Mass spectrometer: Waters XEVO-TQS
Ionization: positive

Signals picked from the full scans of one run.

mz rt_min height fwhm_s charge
241.055 7.60 1.4e7 8 -
241.183 7.60 1.2e7 9 -
241.311 7.60 9.0e6 12 -
220.510 7.60 7.8e6 10 -
287.779 7.60 6.8e6 77 -
190.043 7.60 4.2e6 94 -
175.322 7.60 3.9e6 12 -
279.266 7.62 5.5e6 83 -
277.154 7.64 1.1e7 10 -
277.282 7.64 7.8e6 9 -
256.929 7.64 4.4e6 21 -
149.528 7.64 4.2e6 16 -
120.534 7.65 6.2e6 91 -
287.587 7.65 4.6e6 52 -
163.417 7.65 4.0e6 86 -
120.726 7.67 5.7e6 145 -
227.166 7.67 4.4e6 22 -
173.594 7.67 4.2e6 15 -
119.574 7.67 3.9e6 17 -
288.291 7.69 9.2e6 47 -
191.259 7.69 7.0e6 85 -
278.562 7.69 6.3e6 113 -
229.790 7.69 5.2e6 41 -
173.146 7.69 3.9e6 10 -
120.790 7.70 5.8e6 125 -
227.230 7.70 4.3e6 122 -
149.464 7.70 4.0e6 4 -
256.673 7.70 3.9e6 23 -
278.434 7.72 5.8e6 111 -
172.954 7.72 4.7e6 46 -
226.718 7.72 4.7e6 69 -
226.590 7.72 3.9e6 25 -
227.102 7.74 5.6e6 71 -
138.903 7.74 4.9e6 85 -
288.675 7.74 4.8e6 91 -
230.302 7.74 4.4e6 44 -
157.337 7.75 5.0e6 48 -
174.362 7.75 4.8e6 68 -
173.082 7.75 4.2e6 74 -
257.057 7.75 4.0e6 14 -
